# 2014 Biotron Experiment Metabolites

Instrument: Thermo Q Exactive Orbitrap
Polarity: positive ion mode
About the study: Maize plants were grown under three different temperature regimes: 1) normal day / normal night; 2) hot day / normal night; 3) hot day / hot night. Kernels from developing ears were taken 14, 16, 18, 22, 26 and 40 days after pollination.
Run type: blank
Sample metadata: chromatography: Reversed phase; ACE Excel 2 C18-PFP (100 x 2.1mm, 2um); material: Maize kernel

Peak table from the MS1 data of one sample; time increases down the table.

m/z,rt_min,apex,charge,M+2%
149.092,15.37,6.8e5,-,-
163.086,15.37,5.4e4,-,-
149.063,15.38,1.5e5,-,-
103.030,15.40,6.2e4,-,-
118.053,15.41,2.0e5,-,-
190.085,15.41,7.1e4,-,-
82.045,15.42,2.2e5,-,-
149.093,15.42,5.9e5,-,-
94.043,15.43,1.1e5,-,-
176.080,15.43,7.0e4,-,-
126.103,15.43,2.5e5,-,-
139.111,15.43,1.5e5,-,-
194.140,15.43,1.4e5,-,-
180.137,15.43,6.9e4,-,-
74.097,15.43,6.3e4,-,-
153.114,15.43,5.7e4,-,-
206.140,15.43,5.5e4,-,-
87.092,15.43,5.5e4,-,-
124.063,15.45,8.0e4,-,-
84.045,15.46,1.3e5,-,-
80.050,15.46,1.0e5,-,-
154.094,15.46,5.9e4,-,-
164.101,15.47,9.7e4,-,-
203.112,15.49,1.3e5,-,-
93.033,15.49,5.7e4,-,-
151.088,15.49,5.8e4,-,-
148.075,15.49,6.2e4,-,-
111.045,15.49,5.9e4,-,-
200.106,15.50,6.4e4,-,-
123.065,15.51,4.1e5,-,-
82.045,15.51,1.6e5,-,-
85.029,15.51,1.6e5,-,-
93.033,15.53,5.5e4,-,-
94.043,15.53,1.6e5,-,-
139.074,15.55,6.3e4,-,-
176.081,15.56,8.9e4,-,-
149.063,15.56,1.0e5,-,-
82.045,15.57,1.4e5,-,-
96.056,15.58,6.3e4,-,-
123.065,15.58,3.8e5,-,-
176.081,15.58,1.1e5,-,-
94.043,15.59,1.4e5,-,-
243.136,15.61,1.3e5,-,-
101.060,15.63,1.4e5,-,-
161.061,15.63,7.8e4,-,-
82.045,15.63,1.1e5,-,-
97.029,15.65,7.3e4,-,-
434.231,15.66,6.1e4,-,-
123.065,15.66,3.4e5,-,-
85.053,15.67,5.3e4,-,-
99.045,15.68,7.3e4,-,-
149.092,15.68,6.1e5,-,-
194.116,15.68,5.6e4,-,-
72.045,15.69,7.3e4,-,-
188.106,15.69,5.1e5,-,-
176.081,15.69,9.3e4,-,-
149.063,15.72,1.4e5,-,-
82.049,15.72,6.0e5,-,-
123.065,15.74,3.1e5,-,-
94.043,15.74,1.3e5,-,-
176.081,15.74,9.8e4,-,-
82.050,15.76,5.8e5,-,-
126.104,15.76,8.6e4,-,-
229.133,15.77,8.4e4,-,-
152.106,15.77,8.1e4,-,-
154.094,15.77,7.3e4,-,-
168.097,15.79,1.1e5,-,-
109.072,15.79,4.8e5,-,-
180.097,15.79,1.3e5,-,-
113.067,15.79,1.2e5,-,-
85.060,15.79,9.7e4,-,-
149.063,15.81,1.1e5,-,-
138.103,15.81,1.7e6,-,-
194.118,15.81,1.6e6,-,-
178.110,15.81,1.5e6,-,-
165.114,15.81,1.1e6,-,-
206.116,15.81,1.0e6,-,-
194.140,15.81,4.3e5,-,-
106.040,15.81,2.8e5,-,-
173.081,15.81,2.8e5,-,-
167.080,15.82,1.8e6,-,-
179.079,15.82,1.7e6,-,-
178.085,15.82,1.7e6,-,-
198.074,15.82,1.6e6,-,-
209.089,15.82,1.6e6,-,-
213.086,15.82,1.5e6,-,-
100.063,15.82,1.4e6,-,-
157.073,15.82,1.4e6,-,-
114.030,15.82,1.4e6,-,-
183.063,15.82,1.3e6,-,-
138.066,15.82,1.3e6,-,-
116.046,15.82,1.1e6,-,-
151.062,15.82,1.0e6,-,-
179.068,15.82,1.0e6,-,-
109.052,15.82,1.0e6,-,-
168.051,15.82,1.0e6,-,-
124.051,15.82,1.0e6,-,-
137.046,15.82,9.9e5,-,-
163.073,15.82,9.8e5,-,-
205.095,15.82,8.9e5,-,-
208.093,15.82,8.8e5,-,-
96.057,15.82,8.7e5,-,-
211.103,15.82,8.1e5,-,-
164.069,15.82,7.8e5,-,-
190.085,15.82,7.6e5,-,-
210.073,15.82,7.2e5,-,-
240.099,15.82,7.1e5,-,-
165.077,15.82,7.1e5,-,-
225.087,15.82,7.0e5,-,-
224.101,15.82,6.3e5,-,-
200.091,15.82,6.2e5,-,-
252.097,15.82,6.1e5,-,-
121.052,15.82,5.9e5,-,-
191.081,15.82,5.8e5,-,-
232.107,15.82,5.7e5,-,-
185.092,15.82,5.6e5,-,-
193.082,15.82,5.4e5,-,-
150.066,15.82,4.9e5,-,-
182.067,15.82,4.8e5,-,-
175.073,15.82,4.5e5,-,-
218.115,15.82,4.5e5,-,-
220.092,15.82,4.1e5,-,-
147.067,15.82,4.1e5,-,-
217.095,15.82,4.1e5,-,-
158.080,15.82,4.0e5,-,-
184.083,15.82,4.0e5,-,-
176.069,15.82,3.9e5,-,-
237.119,15.82,3.8e5,-,-
186.075,15.82,3.5e5,-,-
214.068,15.82,3.4e5,-,-
97.041,15.82,3.1e5,-,-
186.062,15.82,2.7e5,-,-
75.056,15.82,2.7e5,-,-
202.085,15.82,2.5e5,-,-
159.067,15.82,2.5e5,-,-
156.053,15.82,1.7e6,-,-
237.097,15.82,1.7e6,-,-
180.064,15.82,1.6e6,-,-
154.037,15.82,1.3e6,-,-
194.078,15.82,1.1e6,-,-
222.086,15.82,9.7e5,-,-
144.052,15.82,9.1e5,-,-
168.063,15.82,8.6e5,-,-
138.042,15.82,8.1e5,-,-
264.105,15.82,4.7e5,-,-
219.086,15.82,4.3e5,-,-
122.047,15.82,3.7e5,-,-
206.092,15.82,3.6e5,-,-
210.087,15.82,2.9e5,-,-
94.041,15.82,2.5e5,-,-
174.077,15.82,2.4e5,-,-
116.072,15.82,2.3e5,-,-
87.005,15.82,4.1e5,-,-
221.086,15.82,4.0e5,-,-
181.989,15.82,3.8e5,-,-
199.058,15.82,3.0e5,-,-
234.085,15.82,2.7e5,-,-
224.054,15.82,1.7e5,-,-
104.071,15.82,1.4e5,-,-
99.014,15.82,1.5e6,-,-
139.964,15.82,1.3e6,-,-
97.515,15.82,1.3e6,-,-
98.014,15.82,1.2e6,-,-
140.962,15.82,1.1e6,-,-
78.000,15.82,8.1e5,-,-
110.523,15.82,7.9e5,-,-
220.072,15.82,6.5e5,-,-
156.077,15.82,5.2e5,-,-
109.023,15.82,4.3e5,-,-
109.522,15.82,3.6e5,-,-
163.991,15.82,3.3e5,-,-
177.065,15.82,3.2e5,-,-
89.036,15.82,2.9e5,-,-
146.981,15.82,2.5e5,-,-
88.510,15.82,2.1e5,-,-
292.099,15.82,1.8e5,-,-
204.075,15.82,1.7e5,-,-
72.938,15.82,1.6e5,-,-
155.975,15.83,5.1e5,-,-
239.064,15.83,4.8e5,-,-
180.991,15.83,4.7e5,-,-
169.047,15.83,3.6e5,-,-
157.036,15.83,2.2e5,-,-
245.101,15.83,2.1e5,-,-
131.975,15.83,2.0e5,-,-
277.091,15.83,1.7e5,-,-
211.070,15.83,1.7e5,-,-
159.052,15.83,1.6e5,-,-
263.074,15.83,1.1e5,-,-
144.983,15.83,5.0e5,-,-
221.054,15.83,3.2e5,-,-
200.996,15.83,2.9e5,-,-
149.989,15.83,2.5e5,-,-
782.574,15.83,1.9e5,-,-
140.975,15.83,1.4e5,-,-
98.985,15.83,2.7e5,-,-
157.975,15.83,1.7e5,-,-
86.061,15.84,4.6e5,-,-
119.026,15.84,2.3e5,-,-
140.951,15.84,1.4e5,-,-
